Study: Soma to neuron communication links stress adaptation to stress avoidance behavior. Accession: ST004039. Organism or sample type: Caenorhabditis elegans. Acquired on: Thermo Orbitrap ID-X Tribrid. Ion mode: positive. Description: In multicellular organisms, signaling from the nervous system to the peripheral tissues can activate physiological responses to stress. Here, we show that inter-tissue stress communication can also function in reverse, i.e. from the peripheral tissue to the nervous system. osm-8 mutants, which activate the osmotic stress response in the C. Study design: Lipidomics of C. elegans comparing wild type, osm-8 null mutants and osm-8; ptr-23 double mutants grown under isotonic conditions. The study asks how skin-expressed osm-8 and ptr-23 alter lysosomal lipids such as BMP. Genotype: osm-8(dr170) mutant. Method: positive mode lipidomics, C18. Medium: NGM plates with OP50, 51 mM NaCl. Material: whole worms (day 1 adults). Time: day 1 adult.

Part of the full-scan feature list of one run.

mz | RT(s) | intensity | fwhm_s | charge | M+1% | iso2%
960.113 | 377 | 2.0e5 | 8 | 2 | 101 | -
454.265 | 377 | 2.0e5 | 55 | - | - | -
494.296 | 377 | 2.0e5 | 342 | - | - | -
345.152 | 377 | 1.9e5 | 21 | - | - | -
534.327 | 377 | 1.6e5 | 240 | - | - | -
426.270 | 377 | 1.5e5 | 40 | - | - | -
806.532 | 377 | 1.4e5 | 6 | - | - | -
267.120 | 377 | 1.4e5 | 68 | - | - | -
440.410 | 377 | 1.3e5 | 6 | - | - | -
464.322 | 377 | 1.2e5 | 289 | - | - | -
512.307 | 377 | 1.2e5 | 33 | - | - | -
477.280 | 377 | 1.2e5 | 76 | - | - | -
491.296 | 377 | 1.2e5 | 26 | - | - | -
782.533 | 377 | 1.1e5 | 11 | - | - | -
310.235 | 377 | 1.1e5 | 34 | - | - | -
515.246 | 377 | 1.1e5 | 50 | - | - | -
479.296 | 377 | 1.1e5 | 11 | - | - | -
441.297 | 377 | 1.0e5 | 33 | - | - | -
322.222 | 377 | 1.0e5 | 170 | - | - | -
548.343 | 377 | 9.9e4 | 192 | - | - | -
497.272 | 377 | 9.7e4 | 6 | - | - | -
461.286 | 377 | 9.7e4 | 53 | - | - | -
439.194 | 377 | 9.6e4 | 21 | - | - | -
413.215 | 377 | 9.1e4 | 26 | - | - | -
395.168 | 377 | 8.8e4 | 11 | - | - | -
395.204 | 377 | 8.8e4 | 14 | - | - | -
457.205 | 377 | 8.6e4 | 24 | - | - | -
468.280 | 377 | 8.4e4 | 46 | - | - | -
393.231 | 377 | 8.4e4 | 72 | - | - | -
262.165 | 377 | 8.3e4 | 233 | - | - | -
852.575 | 378 | 3.4e5 | 9 | 1 | 44 | -
424.254 | 378 | 1.9e5 | 144 | - | - | -
480.280 | 378 | 1.8e5 | 151 | - | - | -
482.296 | 378 | 1.6e5 | 84 | - | - | -
390.285 | 378 | 1.5e5 | 268 | - | - | -
513.267 | 378 | 1.0e5 | 30 | - | - | -
552.338 | 378 | 9.9e4 | 123 | - | - | -
283.190 | 378 | 8.4e4 | 87 | - | - | -
834.565 | 380 | 3.6e5 | 9 | 1 | 42 | 29
318.228 | 380 | 1.9e5 | 478 | - | - | -
784.513 | 380 | 1.1e5 | 8 | - | - | -
372.202 | 380 | 9.7e4 | 278 | - | - | -
460.269 | 380 | 8.5e4 | 233 | - | - | -
788.522 | 381 | 4.0e5 | 8 | 1 | 57 | -
444.296 | 381 | 1.7e5 | 295 | - | - | -
308.207 | 381 | 1.3e5 | 248 | - | - | -
342.227 | 381 | 1.2e5 | 169 | - | - | -
834.528 | 383 | 3.2e5 | 6 | - | - | -
353.353 | 383 | 1.4e5 | 6 | - | - | -
419.315 | 384 | 2.9e5 | 44 | - | - | -
487.334 | 384 | 1.1e5 | 6 | - | - | -
776.543 | 384 | 9.1e4 | 35 | - | - | -
842.591 | 386 | 9.3e4 | 6 | - | - | -
312.326 | 387 | 3.0e5 | 9 | - | - | -
760.549 | 387 | 2.1e5 | 14 | 1 | 60 | -
802.596 | 387 | 1.8e5 | 17 | 1 | 39 | -
360.275 | 387 | 1.2e5 | 278 | - | - | -
486.452 | 389 | 6.4e5 | 8 | 1 | 37 | -
350.217 | 389 | 5.1e5 | 342 | - | - | -
538.387 | 389 | 2.9e5 | 6 | - | - | -
812.543 | 389 | 1.0e5 | 18 | - | - | -
488.395 | 390 | 4.0e5 | 43 | 1 | 40 | -
774.529 | 390 | 2.2e5 | 6 | - | - | -
738.507 | 390 | 2.2e5 | 18 | 1 | 42 | -
798.564 | 392 | 4.4e5 | 21 | 1 | 57 | -
418.280 | 392 | 2.7e5 | 374 | - | - | -
688.491 | 392 | 2.4e5 | 8 | 1 | 36 | -
385.331 | 392 | 2.2e5 | 12 | - | - | -
809.552 | 392 | 1.2e5 | 14 | - | - | -
430.389 | 392 | 1.2e5 | 9 | - | - | -
502.301 | 392 | 9.7e4 | 278 | - | - | -
338.342 | 393 | 6.3e5 | 8 | 1 | 17 | -
465.318 | 393 | 3.1e5 | 41 | - | - | -
269.138 | 393 | 1.5e5 | 190 | - | - | -
518.296 | 393 | 1.2e5 | 233 | - | - | -
504.353 | 393 | 1.1e5 | 198 | - | - | -
356.243 | 393 | 9.0e4 | 400 | - | - | -
814.538 | 395 | 5.8e5 | 9 | 1 | 48 | -
822.564 | 395 | 3.9e5 | 20 | 1 | 55 | -
960.112 | 395 | 1.7e5 | 12 | 2 | 87 | -
727.510 | 395 | 1.1e5 | 20 | - | - | -
592.333 | 395 | 1.1e5 | 44 | - | - | -
420.319 | 395 | 1.0e5 | 35 | - | - | -
383.388 | 396 | 3.5e5 | 8 | 1 | 29 | -
849.022 | 396 | 3.0e5 | 8 | - | - | -
838.559 | 396 | 2.0e5 | 11 | 1 | 76 | -
864.494 | 396 | 1.7e5 | 8 | - | - | -
343.212 | 396 | 1.1e5 | 186 | - | - | -
930.523 | 396 | 9.9e4 | 8 | 1 | 77 | -
399.237 | 396 | 9.2e4 | 55 | - | - | -
1366.960 | 398 | 4.6e5 | 6 | - | - | -
800.580 | 398 | 3.9e5 | 27 | 1 | 47 | -
694.468 | 398 | 1.5e5 | 8 | - | - | -
913.643 | 398 | 1.5e5 | 8 | - | - | -
403.233 | 398 | 1.0e5 | 196 | - | - | -
810.529 | 399 | 2.3e5 | 9 | 1 | 53 | -
722.499 | 399 | 1.5e5 | 8 | - | - | -
854.590 | 399 | 1.2e5 | 12 | 1 | 67 | -
875.538 | 401 | 2.5e5 | 9 | 2 | 136 | -
810.564 | 401 | 1.5e5 | 30 | 1 | 64 | -
